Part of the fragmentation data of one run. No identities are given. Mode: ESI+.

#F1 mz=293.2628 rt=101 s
<peaks>
	102.0907,34
	140.0209,41
	140.1071,93
	149.1077,42
	158.1154,65
	160.1332,999
	161.1396,33
	177.9384,35
	179.9665,37
	183.0759,32
	197.1100,54
	210.0734,36
	235.0555,33
	252.1538,48
	253.0455,38
	254.7733,34
	254.9162,37
	255.7905,46
	263.0453,34
	272.0268,39
	273.2160,179
	291.2283,33
</peaks>

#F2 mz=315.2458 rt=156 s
<peaks>
	110.0756,557
	116.9615,407
	118.0009,424
	129.1029,928
	143.8823,380
	161.1057,477
	172.0718,504
	183.1324,442
	188.0768,451
	207.7985,522
	239.1083,495
	278.1189,415
	281.0888,424
	281.1622,433
	283.0971,530
	290.8353,389
	293.1233,451
	296.0327,389
	305.7230,451
	312.6587,398
	313.2082,999
	313.2445,460
</peaks>

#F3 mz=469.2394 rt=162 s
<peaks>
	120.0816,588
	141.1083,683
	157.1060,746
	189.1282,392
	211.1416,474
	244.0996,398
	244.1649,405
	245.1109,411
	293.0766,493
	295.0953,999
	359.1273,500
	400.7268,436
	428.1766,405
	430.7081,398
	457.1608,493
	460.8777,430
	466.2007,493
	466.2342,411
	466.5029,474
	467.1682,538
	467.2166,430
	467.2931,506
</peaks>

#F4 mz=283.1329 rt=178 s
<peaks>
	100.0745,341
	141.9512,308
	145.1190,325
	146.0504,341
	172.1322,316
	205.1544,308
	209.1807,375
	211.0534,416
	213.0654,308
	219.2025,450
	220.9379,367
	223.0901,383
	223.2064,400
	225.1483,367
	234.1569,341
	240.2361,433
	247.2403,300
	249.9254,391
	252.1068,325
	265.0998,458
	281.1000,999
	281.1786,674
</peaks>

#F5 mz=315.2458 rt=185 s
<peaks>
	77.9647,108
	130.1237,111
	133.0909,156
	149.0592,111
	185.1304,106
	201.9044,114
	203.0764,122
	217.1657,114
	226.9309,108
	228.9104,122
	233.1045,143
	243.3017,124
	247.0118,111
	255.1198,137
	270.8863,111
	277.2193,132
	296.3287,116
	299.2595,135
	309.9646,119
	311.8344,158
	313.1463,132
	313.2022,999
</peaks>

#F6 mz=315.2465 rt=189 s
<peaks>
	125.0939,320
	125.9879,343
	167.0280,410
	170.9957,417
	175.0916,313
	213.1616,417
	220.9347,313
	225.1868,313
	226.1797,365
	229.0909,380
	231.9151,358
	250.1737,320
	251.1628,365
	257.1830,373
	260.3194,358
	271.9022,402
	279.2607,425
	295.1912,350
	295.2012,335
	296.2999,335
	313.1024,328
	313.2035,999
</peaks>

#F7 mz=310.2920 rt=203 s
<peaks>
	68.9037,737
	139.0410,722
	175.1839,830
	177.1618,753
	205.1201,691
	219.1729,983
	224.1254,722
	226.9043,737
	229.0699,799
	230.8346,661
	242.1055,737
	247.0963,707
	258.8645,676
	258.9603,722
	265.0954,999
	271.0828,707
	284.0289,661
	288.3370,799
	290.2219,676
	295.2189,845
	307.0398,815
	307.9224,737
</peaks>

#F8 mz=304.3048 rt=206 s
<peaks>
	82.9087,101
	89.9131,91
	122.1013,103
	124.9094,114
	128.9552,93
	164.9851,97
	199.0226,114
	200.0766,118
	214.2669,95
	219.0374,110
	240.7975,89
	245.0737,149
	251.9392,95
	256.2625,999
	257.2712,137
	258.2691,91
	266.7727,89
	277.0178,89
	285.0121,99
	286.2980,105
	292.9090,108
	302.2717,93
</peaks>

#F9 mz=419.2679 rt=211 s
<peaks>
	135.0006,999
	195.8387,452
	227.9333,547
	239.8755,500
	276.8260,559
	277.1439,654
	281.3463,571
	283.0408,452
	302.9300,500
	326.8841,523
	344.0683,535
	344.8696,464
	348.0433,523
	355.9716,488
	359.8410,583
	362.9690,535
	377.1679,535
	382.1260,440
	393.0067,464
	404.0881,452
	417.1328,464
	417.1887,464
</peaks>

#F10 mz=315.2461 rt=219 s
<peaks>
	105.0816,209
	120.0457,233
	135.1161,311
	136.9516,228
	144.1093,247
	147.8762,349
	159.0166,238
	199.9443,228
	209.1835,204
	211.9956,257
	218.9667,228
	247.1682,305
	248.0291,243
	249.1823,999
	250.1864,301
	254.9736,247
	261.1066,204
	262.1718,252
	273.1783,199
	301.2729,233
	313.1204,209
	313.2091,873
</peaks>

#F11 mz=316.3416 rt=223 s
<peaks>
	105.0735,844
	146.9993,741
	160.9040,982
	165.1948,671
	172.0669,878
	189.0328,775
	192.1476,861
	194.8598,775
	246.0284,706
	262.1333,706
	264.0664,878
	273.1868,930
	278.0986,741
	282.0107,741
	283.2048,895
	290.2288,827
	296.2968,706
	311.9120,689
	312.2423,999
	313.2380,792
	314.2001,844
	314.3041,878
</peaks>

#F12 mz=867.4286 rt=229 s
<peaks>
	95.9249,18
	134.9983,18
	143.9208,21
	203.0568,18
	238.2482,19
	277.9726,20
	280.8393,18
	294.2218,20
	397.4327,27
	421.9100,24
	451.8809,20
	452.2701,21
	453.0481,21
	453.1667,999
	454.1714,265
	455.1657,124
	456.1714,35
	457.1831,18
	458.1790,19
	459.7903,26
	508.8265,19
	744.8848,18
</peaks>

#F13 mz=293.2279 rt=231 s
<peaks>
	107.0838,83
	108.9614,75
	135.1163,82
	140.1033,93
	142.1205,135
	157.9924,93
	159.9944,100
	160.1334,999
	162.1406,88
	169.8896,90
	180.9532,78
	185.0495,90
	206.8966,96
	221.1201,77
	227.0782,88
	235.1507,80
	246.1437,93
	248.2395,88
	261.1617,78
	272.1062,95
	273.2193,278
	283.9756,90
</peaks>

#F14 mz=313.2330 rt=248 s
<peaks>
	85.0895,261
	106.0853,677
	130.8965,341
	139.0833,248
	150.0638,298
	151.1922,279
	179.1481,292
	214.7973,236
	219.0871,397
	231.8910,267
	241.8329,236
	241.9721,267
	242.8922,267
	251.0746,285
	260.0275,335
	269.0654,242
	270.8306,310
	272.2965,261
	295.1949,248
	297.2323,292
	298.3091,999
	307.0257,273
</peaks>

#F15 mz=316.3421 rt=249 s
<peaks>
	63.0138,244
	106.0874,320
	114.9520,347
	147.9633,282
	149.0689,266
	150.9599,271
	160.0243,293
	163.0638,353
	166.1807,304
	182.9603,271
	187.1118,250
	249.9284,293
	258.1476,266
	263.7559,277
	267.0522,277
	272.2992,375
	280.1925,293
	298.3118,999
	299.3095,342
	300.3136,293
	314.2210,255
	314.2983,380
</peaks>

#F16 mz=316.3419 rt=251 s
<peaks>
	102.0888,310
	106.0889,626
	124.1013,329
	160.1628,273
	180.9689,366
	183.1461,304
	195.2518,341
	215.9565,285
	228.1344,378
	232.0214,291
	249.9757,335
	268.2664,310
	270.2710,329
	271.2270,279
	272.2968,465
	275.0181,291
	279.9496,291
	282.1777,341
	291.8987,279
	298.3113,999
	303.1129,391
	312.2105,304
</peaks>

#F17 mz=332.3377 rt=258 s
<peaks>
	50.9468,490
	75.0034,424
	122.0772,415
	123.0817,396
	129.8606,415
	144.9872,434
	148.9354,349
	174.0395,321
	202.0062,349
	210.9711,443
	214.0778,509
	243.1156,349
	247.9133,424
	275.0808,424
	284.2956,999
	295.2018,415
	330.1330,396
</peaks>

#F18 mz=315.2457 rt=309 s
<peaks>
	103.0016,429
	185.0629,311
	188.9399,333
	197.9297,340
	204.9380,266
	210.1516,429
	214.9171,385
	259.0534,303
	266.9225,281
	296.3243,326
	313.2296,999
</peaks>

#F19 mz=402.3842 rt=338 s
<peaks>
	95.0868,69
	102.8764,57
	109.1026,60
	116.0040,55
	177.1037,57
	185.2037,65
	189.1615,54
	193.1611,57
	195.1488,52
	214.0866,57
	222.0424,55
	249.7746,73
	282.8802,55
	283.2618,999
	284.2688,304
	285.2610,97
	287.8679,53
	292.0757,57
	300.0450,68
	301.8467,65
	325.0737,66
	346.9900,52
</peaks>

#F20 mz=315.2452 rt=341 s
<peaks>
	56.9297,218
	79.0843,262
	101.9481,229
	132.1675,273
	135.0074,296
	135.0537,352
	149.0617,279
	191.0707,324
	201.9129,223
	246.0716,301
	251.1374,206
	271.9451,290
	274.9324,229
	291.9055,245
	292.9943,251
	294.8704,218
	294.9660,206
	297.1604,223
	313.2086,999
	313.3190,223
	313.3542,251
	313.6994,212
</peaks>

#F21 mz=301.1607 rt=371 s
<peaks>
	113.0613,731
	136.0520,999
	172.9003,671
	174.9706,716
	205.8102,656
	208.9492,850
	213.9438,596
	218.9461,522
	221.8762,656
	237.1283,731
	245.0831,626
	253.2482,522
	257.8919,611
	259.8927,596
	263.1617,686
	276.1376,835
	278.9317,686
	281.2459,626
	299.1610,761
	299.2029,745
</peaks>

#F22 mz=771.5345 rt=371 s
<peaks>
	132.9830,541
	135.0051,505
	195.0038,999
	248.2129,505
	268.9609,469
	269.9636,590
	359.0372,469
	392.2770,469
	559.0705,517
	626.1182,457
	631.3714,626
	645.3609,541
	651.8669,554
	663.1158,577
	685.8242,481
	697.3191,445
	698.3335,541
	707.8165,493
	708.1682,457
	708.2846,481
	718.8128,566
	768.5706,577
</peaks>

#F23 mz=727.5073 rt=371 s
<peaks>
	201.1163,671
	220.9348,884
	222.9355,818
	226.9519,704
	240.1002,737
	271.1450,589
	292.8647,589
	309.2014,606
	321.0324,589
	348.8340,999
	408.8892,688
	454.4852,933
	496.7496,737
	593.8664,688
	611.6213,606
	635.3420,671
	641.3591,786
	666.7379,753
	677.9014,606
	683.9810,688
	712.6226,606
	723.9695,606
</peaks>

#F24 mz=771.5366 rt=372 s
<peaks>
	147.0886,890
	195.0030,708
	244.9588,708
	270.0227,836
	396.9846,890
	496.8699,763
	538.7070,654
	579.2910,745
	587.7448,999
	654.2268,690
	665.7115,781
	684.8250,727
	706.8089,654
	726.9230,836
	737.4316,836
	763.3514,763
	767.5455,636
	769.5012,473
</peaks>

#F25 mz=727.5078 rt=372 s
<peaks>
	184.0713,630
	285.0527,584
	412.8257,646
	448.2341,723
	460.9001,892
	480.8842,569
	491.0154,599
	503.3659,646
	591.5421,630
	599.2416,692
	641.3648,630
	646.4842,999
	682.9571,584
	699.8651,676
	725.5022,815
</peaks>

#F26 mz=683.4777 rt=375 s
<peaks>
	337.1323,459
	342.8589,655
	397.2979,551
	417.1218,516
	435.0555,620
	481.0544,482
	490.8744,482
	516.2675,551
	519.7769,459
	539.1780,516
	551.6490,528
	556.9092,471
	575.8531,528
	590.7928,505
	613.2222,516
	619.7479,528
	628.1667,528
	658.3809,448
	679.4364,436
	679.4945,459
	680.2509,436
	680.4892,999
</peaks>

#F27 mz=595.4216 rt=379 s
<peaks>
	107.0466,737
	117.0907,819
	129.9876,721
	136.0056,999
	173.0862,688
	173.1516,671
	184.8896,754
	197.1158,704
	203.9393,688
	312.8964,770
	330.8273,885
	341.2874,671
	368.8639,671
	415.7775,704
	464.8720,737
	492.8596,835
	546.1436,754
	554.0577,770
	569.6389,704
	575.0412,786
	578.8691,786
	592.3403,754
</peaks>

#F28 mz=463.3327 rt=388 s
<peaks>
	135.0006,649
	139.0764,832
	212.8512,733
	247.2091,749
	256.2717,616
	286.0883,782
	293.0455,816
	331.1715,616
	337.1118,999
	356.9137,616
	368.4249,666
	368.9139,733
	377.1911,816
	378.1848,649
	378.2158,633
	391.1788,599
	418.4638,816
	419.1756,633
	425.2102,866
	444.2289,699
	460.1700,682
	461.3786,799
</peaks>

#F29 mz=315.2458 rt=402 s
<peaks>
	119.0864,245
	123.8954,211
	144.0998,228
	176.0673,257
	179.2069,234
	193.9222,200
	207.0081,217
	214.9171,223
	232.8891,308
	257.2121,228
	266.9225,211
	269.9769,223
	285.2946,240
	287.8881,205
	313.2131,999
	313.2839,251
</peaks>

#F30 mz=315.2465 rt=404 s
<peaks>
	117.1426,261
	160.9875,287
	192.1367,248
	194.9406,307
	195.1712,228
	208.9048,281
	224.7964,313
	251.0782,235
	258.8583,287
	274.7085,228
	274.7744,300
	277.3330,261
	296.3011,281
	306.1171,228
	313.2128,999
</peaks>

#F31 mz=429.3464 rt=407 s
<peaks>
	90.9803,129
	123.9419,115
	188.1094,165
	190.0134,132
	226.9461,113
	247.0339,140
	251.8654,115
	253.9772,157
	263.7432,113
	276.9485,115
	298.8882,143
	311.2272,121
	311.2925,999
	312.2985,297
	316.1145,170
	340.1418,137
	358.3179,115
	362.9576,121
	368.7266,121
	397.2304,148
	426.2118,165
	427.3010,124
</peaks>

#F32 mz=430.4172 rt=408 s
<peaks>
	109.0985,51
	111.0753,43
	133.0866,76
	137.1381,52
	162.9802,52
	177.9096,44
	183.8093,58
	202.8160,60
	211.0208,70
	231.0620,50
	269.8496,46
	282.7632,49
	288.0672,58
	311.2938,999
	312.2997,289
	313.2031,46
	325.6803,44
	367.0973,46
	371.1606,49
	384.1591,46
	393.3896,59
	427.2354,51
</peaks>

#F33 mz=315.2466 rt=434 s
<peaks>
	47.9559,512
	104.0625,386
	117.0695,395
	137.0008,428
	140.9552,310
	149.0547,462
	168.1696,386
	174.9053,487
	175.0263,479
	210.1289,386
	212.1439,361
	215.1771,403
	221.9124,462
	237.1412,369
	238.9124,302
	241.0761,437
	277.0516,386
	294.0345,453
	296.3282,319
	313.0168,445
	313.1646,445
	313.2090,999
</peaks>

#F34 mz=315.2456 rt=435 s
<peaks>
	59.9779,211
	133.0864,244
	139.0271,220
	157.0510,253
	158.9767,216
	163.0310,197
	187.1475,371
	230.7506,197
	232.8862,197
	247.0653,234
	257.1740,173
	261.2484,188
	269.1408,178
	273.1606,202
	276.1976,188
	296.3381,178
	313.2145,999
	313.2805,202
</peaks>

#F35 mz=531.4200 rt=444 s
<peaks>
	177.1116,565
	185.0764,552
	193.1251,683
	226.9551,631
	304.8997,723
	321.1754,618
	345.1505,591
	365.7566,500
	386.8426,788
	388.1860,539
	392.8894,526
	429.8588,578
	446.7694,591
	455.1688,591
	468.9307,578
	498.3078,618
	506.2447,591
	527.8228,999
	528.2735,762
	529.3261,762
	529.3670,578
	529.8134,526
</peaks>

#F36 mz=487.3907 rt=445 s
<peaks>
	123.0177,464
	184.8897,414
	194.9043,374
	243.1188,505
	270.0063,575
	373.0102,363
	375.8476,464
	385.9352,535
	402.1227,444
	421.1542,383
	427.2023,363
	484.7969,464
	485.1518,383
	485.2394,484
	485.2765,374
	485.3064,999
	485.3425,747
	485.8137,606
</peaks>

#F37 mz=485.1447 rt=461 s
<peaks>
	158.9693,600
	173.0787,784
	177.1118,646
	179.0660,600
	202.9578,630
	225.1874,630
	226.9584,646
	229.0644,630
	258.9512,999
	285.0463,615
	291.2325,615
	292.1897,737
	311.7016,984
	324.0310,768
	326.0756,615
	331.2008,630
	347.1683,784
	364.4112,799
	365.9853,615
	383.0638,661
	420.9384,707
	479.5767,630
</peaks>

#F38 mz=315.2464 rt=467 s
<peaks>
	56.9853,468
	109.1027,495
	113.0298,459
	172.9295,387
	188.0633,315
	208.8416,378
	216.0974,396
	226.9554,324
	230.2010,405
	257.1837,315
	257.2380,342
	272.9932,324
	280.2065,513
	281.9243,333
	283.7513,369
	285.9002,486
	296.3487,396
	297.0992,333
	313.1619,405
	313.2102,999
</peaks>

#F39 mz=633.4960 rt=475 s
<peaks>
	148.9939,494
	207.8020,599
	226.9523,999
	258.1545,423
	315.0051,470
	350.1626,599
	353.2670,411
	362.9269,928
	363.0527,599
	381.3024,423
	390.2314,623
	425.3378,482
	430.9226,799
	433.2070,423
	497.1546,635
	520.8303,517
	567.1929,494
	570.2954,553
	574.5032,517
	590.9669,423
	631.3463,447
	631.4727,435
</peaks>

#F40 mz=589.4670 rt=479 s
<peaks>
	158.9617,716
	226.9464,848
	247.2062,999
	288.9223,773
	320.8585,716
	350.2743,886
	353.2707,924
	362.8026,829
	366.0081,660
	378.3400,811
	386.3188,716
	390.0703,829
	391.1241,886
	415.8513,716
	421.1669,679
	425.8304,716
	499.3881,716
	525.2850,867
	546.7957,924
	586.3522,829
	587.2197,679
	587.4801,735
</peaks>

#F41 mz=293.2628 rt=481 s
<peaks>
	102.0929,94
	112.1157,88
	129.9832,102
	140.1069,182
	149.0250,98
	152.9590,118
	158.1175,78
	158.9626,92
	159.1223,86
	160.1343,999
	160.1680,112
	161.1371,180
	162.1406,88
	200.8600,88
	208.1606,76
	245.1022,118
	250.1459,92
	251.0467,88
	253.9996,100
	257.7934,96
	273.2155,274
	273.2627,82
</peaks>

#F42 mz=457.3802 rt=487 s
<peaks>
	209.1177,999
	300.2487,553
	313.1962,553
	314.2146,707
	314.8462,553
	316.1962,707
	384.7484,599
	398.8821,676
	444.2125,615
	454.4310,707
	455.2754,984
	455.3435,415
</peaks>

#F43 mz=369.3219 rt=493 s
<peaks>
	111.1237,486
	135.0031,694
	161.1340,999
	187.1525,597
	198.0280,638
	304.2613,666
	308.2235,486
	323.3904,583
	325.3290,500
	348.1479,583
	349.1992,611
	367.2846,721
	367.3352,402
</peaks>

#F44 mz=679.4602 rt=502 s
<peaks>
	127.1544,546
	162.9422,558
	220.8968,488
	226.1917,476
	226.9513,779
	294.9357,534
	332.3641,465
	358.7552,465
	368.7538,476
	394.2031,558
	451.8856,558
	474.9433,476
	542.9596,569
	560.4461,523
	582.8021,534
	591.4507,534
	603.3793,755
	613.3460,592
	633.7696,476
	677.3901,987
	677.4315,999
	677.4760,697
</peaks>

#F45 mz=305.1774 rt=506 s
<peaks>
	117.9343,680
	147.0334,586
	158.9142,480
	158.9744,773
	172.0907,653
	180.7928,519
	190.8539,506
	195.2158,546
	212.2627,573
	221.9657,879
	231.0834,680
	256.9286,546
	259.1242,506
	261.9631,506
	263.9020,506
	283.1718,573
	303.1040,999
	303.1379,466
</peaks>

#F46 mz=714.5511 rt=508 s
<peaks>
	97.1021,57
	120.9698,55
	149.1349,52
	164.0081,56
	165.1653,58
	195.0240,52
	239.2453,57
	240.2396,51
	309.9958,58
	313.2727,79
	315.0136,66
	339.2879,77
	459.2023,52
	499.5928,57
	513.1311,53
	514.3893,57
	575.5070,144
	577.5154,999
	578.5223,407
	578.6204,55
	619.3525,53
	711.0743,51
</peaks>

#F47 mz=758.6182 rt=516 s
<peaks>
	81.9424,69
	111.1214,59
	116.0276,58
	176.9369,73
	184.0731,999
	185.0746,84
	226.9521,103
	226.9791,59
	280.1895,59
	345.0322,78
	432.9292,60
	451.1495,80
	468.1297,67
	498.9031,59
	552.9582,60
	624.8550,59
	660.2710,62
	720.1958,71
	754.5323,104
	755.4470,69
	755.5414,130
	756.5472,67
</peaks>

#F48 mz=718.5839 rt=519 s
<peaks>
	95.0869,34
	109.1027,58
	121.0996,57
	142.1671,33
	226.9650,41
	240.2457,36
	283.2796,34
	313.2737,38
	349.2175,33
	529.2595,35
	550.4810,52
	551.4958,39
	575.4983,76
	575.6721,39
	577.3839,39
	577.5175,999
	578.5207,415
	579.5309,146
	580.5427,49
	580.7960,37
	681.9752,36
	716.5270,43
</peaks>

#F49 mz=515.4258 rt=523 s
<peaks>
	216.9229,402
	226.9494,814
	242.9548,474
	296.8764,536
	304.9106,433
	309.0378,464
	309.9934,474
	325.0813,556
	327.1940,433
	358.7177,391
	382.9127,402
	404.9330,536
	413.2589,412
	459.0318,556
	474.2847,494
	481.5745,391
	493.7798,546
	504.7826,484
	507.3419,474
	509.8554,649
	510.4216,453
	513.3447,999
</peaks>

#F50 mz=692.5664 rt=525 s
<peaks>
	143.0105,98
	165.1745,81
	169.1927,88
	185.1144,90
	220.9351,75
	265.9516,75
	269.9803,77
	282.2840,114
	313.2726,150
	336.0082,83
	388.1313,102
	405.1689,124
	420.8834,94
	437.2911,96
	443.1520,81
	499.0455,79
	549.4887,161
	551.4985,999
	552.5070,324
	605.3746,83
	611.9175,85
	690.3754,79
</peaks>

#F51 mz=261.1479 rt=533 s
<peaks>
	125.0186,672
	149.9157,883
	175.0604,711
	181.8748,999
	192.8379,749
	202.0857,711
	259.0862,711
	259.1276,903
	259.2810,730
</peaks>

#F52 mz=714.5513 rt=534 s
<peaks>
	95.0838,143
	121.1011,209
	164.0071,145
	173.0779,125
	239.2356,150
	247.2437,103
	257.9308,110
	265.2480,103
	282.2717,128
	295.2741,156
	299.0330,97
	330.9799,97
	335.9391,103
	415.2145,97
	504.2863,106
	552.5153,117
	575.4996,130
	577.5166,999
	578.5252,158
	578.6213,99
	627.2551,132
	711.4269,224
</peaks>

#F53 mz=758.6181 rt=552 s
<peaks>
	47.9118,105
	53.0834,89
	105.0818,93
	124.9992,200
	135.0054,85
	168.8799,99
	184.0732,999
	185.0760,180
	226.9512,101
	239.2372,163
	265.2742,91
	313.9608,83
	418.9407,87
	441.2780,93
	458.2649,89
	490.8739,118
	507.2621,80
	523.3491,85
	526.8641,111
	589.5074,80
	618.5458,99
	755.4855,147
</peaks>

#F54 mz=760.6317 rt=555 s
<peaks>
	153.0796,81
	167.9786,66
	183.8983,67
	184.0732,999
	184.8898,66
	199.0903,69
	304.9173,76
	415.2298,69
	459.8972,76
	472.0555,75
	473.1584,70
	480.2477,76
	489.8129,73
	507.8265,64
	522.3433,134
	639.4771,64
	746.3792,66
	754.5438,67
	757.4720,118
	757.9032,79
	758.5655,483
	758.6866,76
</peaks>

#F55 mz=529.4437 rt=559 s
<peaks>
	174.0300,500
	270.9811,594
	291.2366,567
	325.0632,540
	335.2466,513
	361.1143,594
	362.3669,607
	395.9312,513
	437.2206,607
	453.8161,581
	494.3810,540
	497.8020,594
	508.2036,500
	526.1927,770
	526.2942,756
	527.2851,999
	527.4348,581
	527.8324,553
</peaks>

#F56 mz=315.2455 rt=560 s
<peaks>
	94.9899,255
	158.8990,305
	167.1158,276
	185.0143,326
	207.2230,276
	226.0480,262
	232.9196,276
	241.2520,361
	248.8951,269
	249.1902,269
	254.9772,425
	257.1868,255
	313.2079,999
	313.2715,425
</peaks>

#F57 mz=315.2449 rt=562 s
<peaks>
	79.8719,156
	109.0985,189
	198.1959,152
	225.1636,152
	232.9866,164
	243.1191,164
	247.0217,140
	269.1867,160
	271.2865,176
	273.1872,164
	276.0556,156
	281.9514,140
	296.3081,181
	297.3290,172
	313.1611,193
	313.2062,999
	313.2773,160
	313.3623,181
</peaks>

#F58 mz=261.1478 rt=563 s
<peaks>
	66.9688,522
	123.9841,357
	129.9833,422
	131.0038,321
	135.0054,467
	160.0448,330
	164.1381,321
	187.0605,999
	199.1887,495
	202.0801,330
	208.0976,339
	222.1524,321
	223.9084,467
	257.0946,458
	258.2889,431
	259.0783,743
	259.1198,495
	259.1818,467
</peaks>

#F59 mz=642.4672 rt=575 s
<peaks>
	185.1147,180
	226.9542,187
	287.1161,170
	287.1768,214
	291.9776,173
	298.1668,153
	314.2536,221
	339.1854,150
	362.9242,173
	383.3334,163
	385.2328,136
	430.9121,201
	439.1660,139
	449.9172,160
	505.8025,160
	515.1343,139
	575.3099,180
	587.5625,153
	639.4066,975
	639.9424,999
	640.4257,656
	640.9404,268
</peaks>

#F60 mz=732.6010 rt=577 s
<peaks>
	68.9320,106
	79.0384,89
	142.8917,108
	166.0708,85
	183.9524,117
	184.0723,999
	185.0791,87
	226.2127,111
	226.9498,156
	270.9753,126
	299.9145,113
	301.2178,106
	362.9236,160
	430.9117,85
	469.9315,89
	599.9196,85
	641.9352,95
	683.8734,93
	717.9933,102
	728.4404,108
	729.3735,97
	729.4533,91
</peaks>

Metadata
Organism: Pseudomonas
Mass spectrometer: maXis
Preparation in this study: Bacterial cultures extracted with ethyl acetate or methanol; LC-MS on a maXis qTOF.
Extract: methanol
Study: Pseudomonas Isolates HumanLung CF
